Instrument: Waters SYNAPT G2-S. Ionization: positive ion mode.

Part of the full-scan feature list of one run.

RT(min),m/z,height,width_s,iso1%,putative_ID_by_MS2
11.89,301.215,1.2e4,16,-,
11.89,483.308,1.1e4,25,-,
11.95,475.137,2.8e4,35,37,
11.95,536.331,1.5e4,26,-,
11.95,509.285,1.3e4,18,-,
11.95,475.279,1.2e4,39,-,
11.95,469.292,1.1e4,18,-,
11.95,395.329,1.0e4,26,-,
11.95,584.326,1.0e4,42,37,
11.95,558.314,9.5e3,21,-,
11.95,451.282,8.9e3,26,-,
11.95,423.287,7.6e3,21,-,
12.01,339.288,1.7e4,47,26,
12.01,655.341,1.3e4,30,54,
12.01,397.308,1.3e4,16,-,
12.01,415.210,1.1e4,16,-,
12.01,119.086,1.1e4,30,-,
12.01,613.333,1.0e4,12,-,
12.01,212.970,9.6e3,39,-,
12.10,268.263,2.8e5,17,-,
12.10,623.313,2.9e4,76,30,
12.10,492.306,2.9e4,26,-,
12.10,514.288,1.5e4,17,-,
12.10,508.301,1.1e4,98,-,
12.10,411.284,8.0e3,17,-,
12.16,385.233,7.8e4,12,-,
12.16,583.321,2.4e4,72,-,
12.16,327.231,1.9e4,17,-,
12.16,662.327,1.8e4,26,-,
12.16,397.161,1.1e4,47,30,
12.16,423.324,9.2e3,17,-,
12.16,279.092,8.9e3,72,22,
12.16,383.217,8.3e3,23,-,
12.24,468.307,5.8e5,17,-,LPC 14:0; C22H46NO7P [M+H]+
12.24,501.278,2.2e5,17,-,
12.24,518.321,1.8e5,17,25,
12.24,540.303,6.3e4,23,-,
12.24,476.276,5.0e4,17,24,
12.24,614.329,1.9e4,23,-,
12.24,285.220,9.5e3,12,-,
12.24,466.296,8.4e3,17,-,
12.24,507.266,7.9e3,26,-,
12.30,542.322,7.2e5,14,27,LPC 20:5; C28H48NO7P [M+H]+
12.30,564.303,2.0e5,14,36,
12.30,566.320,1.9e5,17,29,
12.30,439.318,1.1e4,35,-,
12.30,361.234,1.1e4,14,-,
12.30,421.308,1.1e4,34,-,
12.30,463.302,1.0e4,17,-,
12.39,494.322,1.7e6,12,24,
12.39,688.342,5.0e5,30,-,
12.39,516.304,3.6e5,16,24,
12.39,457.231,3.8e4,16,22,
12.39,533.281,1.9e4,12,41,
12.39,239.091,1.1e4,51,-,
12.45,385.272,4.0e5,16,-,
12.45,664.342,2.5e5,12,-,
12.45,361.272,5.1e4,17,-,
12.45,482.322,4.7e4,21,-,
12.45,581.305,9.9e3,21,-,
12.51,332.330,5.9e4,25,-,
12.60,520.338,8.0e6,17,44,
12.60,544.337,5.1e6,17,32,LPC 20:4; C28H50NO7P [M+H]+
12.60,502.327,6.1e5,21,-,
12.60,542.319,2.7e5,17,26,
12.60,104.107,2.6e5,17,5,
12.60,566.319,1.5e5,17,27,C28H50NNaO7P+
12.60,483.246,5.3e4,17,23,
12.60,284.331,5.0e4,14,-,
12.60,478.291,4.5e4,17,28,
12.60,504.333,2.3e4,21,-,
12.60,484.280,1.8e4,17,-,
12.66,572.434,2.9e5,17,-,
12.66,440.356,7.4e4,25,-,
12.66,704.512,4.5e4,17,-,
12.66,387.287,1.6e4,21,-,
12.66,748.537,1.3e4,14,-,
12.66,279.231,1.3e4,30,-,
12.66,177.112,1.2e4,12,-,
12.66,544.264,1.2e4,14,-,
12.66,283.262,9.0e3,26,-,
12.66,339.158,8.9e3,55,-,
12.74,184.073,1.6e6,17,5,C5H15NO4P+
12.74,518.319,6.1e5,21,23,
12.74,313.273,5.2e5,26,-,
12.74,508.337,1.2e5,21,24,
12.74,599.436,7.4e4,21,28,
12.74,125.000,4.3e4,21,-,
12.74,571.353,1.1e4,17,-,
12.74,240.098,9.1e3,17,-,
12.80,547.357,2.0e6,17,-,
12.80,568.335,6.5e5,17,-,
12.80,505.310,4.0e4,21,-,
12.80,642.358,2.1e4,17,-,
12.89,496.339,8.9e6,21,48,C24H51NO7P+
12.89,478.327,1.2e6,16,23,
12.89,104.107,3.2e5,21,4,
12.89,258.109,8.3e3,34,-,
12.95,459.246,6.1e4,21,23,
12.95,301.215,5.3e4,26,-,
13.01,522.354,8.9e6,12,51,C26H53NO7P+
13.01,504.342,6.8e5,12,26,
13.01,480.306,4.9e5,16,-,
13.01,544.335,3.9e5,12,24,C26H52NO7P [M+Na]+
13.01,339.288,2.1e5,16,-,
13.01,485.262,5.4e4,12,-,
13.01,502.288,4.3e4,16,-,
13.01,463.299,3.7e4,17,-,
13.01,625.451,1.1e4,21,-,
13.09,482.358,8.3e5,14,-,
13.09,570.280,3.4e5,17,27,
13.09,732.548,9.8e4,34,40,
13.09,592.262,7.1e4,17,28,
13.09,552.269,7.0e4,17,27,
13.09,560.308,5.2e4,12,27,
13.09,285.220,3.0e4,17,-,
13.09,311.236,1.5e4,17,-,
13.09,465.238,1.2e4,17,-,
13.09,608.386,1.0e4,30,-,
13.09,608.234,1.0e4,26,-,
13.15,548.369,1.4e6,12,28,
13.15,546.280,2.2e5,17,27,C26H44NO9P [M+H]+
13.15,570.350,1.7e5,12,-,
13.15,528.269,6.0e4,17,-,
13.15,568.262,5.2e4,21,27,
13.15,106.050,3.6e4,21,-,
13.15,361.272,3.4e4,17,26,
13.15,441.238,2.1e4,17,26,
13.15,526.311,1.8e4,39,-,
13.15,287.236,1.1e4,17,-,
13.15,584.236,7.8e3,21,-,
13.24,510.353,1.5e6,12,25,
13.24,532.335,2.0e5,12,24,
13.24,818.506,2.0e4,69,-,
13.24,549.311,1.6e4,12,46,
13.30,756.550,5.0e5,39,43,
13.30,764.519,4.6e5,25,44,PE 38:6; C43H74NO8P [M+H]+
13.30,536.368,1.5e5,21,27,LPC 19:1; C27H54NO7P [M+H]+
13.30,623.500,1.4e5,25,42,
13.30,730.534,3.6e4,35,46,
13.30,808.486,8.8e3,26,-,
13.38,758.566,2.2e6,60,43,C42H81NO8P+
13.38,184.073,4.4e5,18,4,C5H15NO4P+
13.38,644.374,9.6e4,16,-,
13.38,786.501,7.3e4,26,46,
13.38,580.413,2.0e4,16,65,
13.38,802.475,1.8e4,26,40,
13.38,602.425,1.7e4,21,-,
13.38,558.400,1.4e4,16,57,
13.45,547.354,3.6e5,30,16,
13.45,303.231,3.0e5,25,-,
13.45,783.568,2.3e5,46,-,
13.45,790.534,1.5e5,21,44,
13.45,802.532,9.5e4,30,48,
13.45,649.516,4.5e4,18,48,
13.45,812.517,3.8e4,18,48,
13.45,263.236,2.3e4,26,-,
13.45,752.517,2.2e4,26,-,
13.45,819.509,9.3e3,39,-,
13.45,301.216,7.9e3,18,-,
13.51,482.322,2.1e6,16,23,
13.51,464.312,8.5e5,16,22,
13.51,341.304,7.6e5,21,20,
13.51,504.304,4.4e5,16,22,
13.51,421.269,4.6e4,16,-,
13.51,746.558,2.3e4,16,43,
13.51,790.584,2.3e4,16,-,
13.51,834.606,1.8e4,26,40,
13.51,702.532,1.6e4,21,35,
13.59,524.369,7.3e6,21,39,LPC 18:0; C26H54NO7P [M+H]+
13.59,506.358,3.7e5,18,26,C26H53NO6P+
13.59,562.324,2.7e5,30,24,
13.59,104.107,1.0e5,18,-,
13.59,627.467,3.2e4,18,-,
13.59,526.427,1.8e4,18,-,
13.59,658.506,1.6e4,21,-,
13.59,570.455,1.4e4,21,-,
13.59,614.480,1.2e4,21,40,
13.59,525.409,1.1e4,16,-,
13.59,525.293,9.6e3,12,-,
13.59,503.251,9.5e3,25,24,
13.65,546.350,1.4e6,30,-,LPC 18:0; C26H54NO7P [M+Na]+
13.65,550.384,4.7e5,18,26,LPC 20:1; C28H56NO7P [M+H]+
13.65,572.366,1.5e5,13,28,
13.65,487.277,1.1e5,25,33,
13.65,588.341,4.0e4,13,-,
13.65,768.549,1.6e4,43,48,
13.65,175.148,1.2e4,43,-,
13.65,549.359,8.2e3,21,-,
13.74,782.563,6.2e5,46,-,
13.74,786.594,9.3e4,99,38,PC 36:2; C44H84NO8P [M+H]+
13.74,820.523,6.4e4,21,42,
13.74,672.417,4.3e4,23,-,
13.74,650.436,3.4e4,18,-,
13.74,745.474,9.4e3,21,56,
13.74,808.050,9.3e3,14,-,
13.80,828.548,4.0e6,21,48,C46H80NO8P [M+Na]+
13.80,780.548,1.5e6,21,43,
13.80,269.226,4.0e5,18,-,
13.80,796.522,3.0e5,25,42,
